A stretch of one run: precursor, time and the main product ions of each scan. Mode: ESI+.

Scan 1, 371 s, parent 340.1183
149.011 (3.2);
282.074 (6.0);
284.058 (8.0);
296.089 (2.6);
308.090 (7.6);
309.096 (4.0);
310.071 (58.3);
311.071 (13.6);
322.102 (2.6);
324.089 (3.4);
325.098 (16.7);
326.097 (6.4);
340.118 (100.0)

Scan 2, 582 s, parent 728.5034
186.126 (4.0);
563.374 (4.0);
728.496 (100.0)

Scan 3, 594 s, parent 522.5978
184.075 (5.1);
522.597 (100.0)

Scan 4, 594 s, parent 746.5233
107.087 (5.3);
109.100 (4.1);
117.092 (5.7);
123.116 (4.8);
149.131 (5.5);
175.134 (6.0);
184.073 (11.8);
247.240 (6.8);
265.251 (10.8);
291.217 (5.7);
308.296 (7.9);
331.207 (4.6);
339.291 (10.0);
447.293 (8.1);
505.337 (5.1);
563.372 (8.3);
575.499 (4.3);
579.536 (6.5);
601.527 (5.9);
602.523 (15.2);
603.533 (100.0);
604.537 (37.1);
605.550 (32.3);
606.557 (8.1);
607.558 (4.3);
621.421 (7.9);
679.464 (5.2);
737.503 (5.7)

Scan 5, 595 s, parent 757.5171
184.074 (76.6);
185.075 (6.4);
447.291 (9.8);
575.509 (5.4);
576.510 (3.2);
757.518 (100.0)

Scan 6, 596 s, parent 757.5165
184.073 (100.0);
185.078 (7.3);
575.506 (7.0);
757.519 (93.9)

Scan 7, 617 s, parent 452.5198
187.035 (30.8);
452.522 (100.0)

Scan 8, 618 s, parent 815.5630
117.091 (1.8);
142.124 (2.1);
175.135 (3.5);
184.074 (34.4);
185.077 (3.0);
186.126 (2.9);
215.146 (3.0);
233.178 (1.6);
339.289 (2.5);
389.250 (3.7);
447.294 (4.7);
505.330 (3.7);
561.368 (1.6);
563.374 (3.5);
577.522 (1.7);
621.422 (3.3);
631.568 (1.6);
632.567 (1.6);
633.581 (19.5);
634.593 (6.4);
635.599 (1.6);
679.470 (2.7);
795.548 (1.9);
815.561 (100.0)

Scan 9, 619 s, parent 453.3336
187.037 (100.0)

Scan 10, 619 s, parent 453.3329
187.038 (100.0)

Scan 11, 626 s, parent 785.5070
184.074 (100.0);
185.077 (4.4);
785.514 (47.0)

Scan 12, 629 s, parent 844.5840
117.090 (1.8);
142.122 (7.1);
175.133 (2.7);
184.074 (2.4);
186.126 (2.9);
208.003 (2.9);
313.204 (2.0);
389.252 (2.7);
429.285 (1.8);
447.285 (3.4);
448.292 (2.6);
505.338 (2.7);
506.348 (1.7);
563.384 (2.1);
603.535 (2.6);
621.423 (4.3);
622.426 (2.0);
659.597 (6.8);
660.585 (2.6);
661.629 (1.9);
679.465 (3.0);
737.504 (3.9);
738.515 (1.8);
795.536 (3.3);
844.583 (100.0)

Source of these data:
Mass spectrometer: maXis
Run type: blank
Method: C18 RP-UHPLC positive maXis
Dataset: GFOP - Food - Plate16 fruit/veg
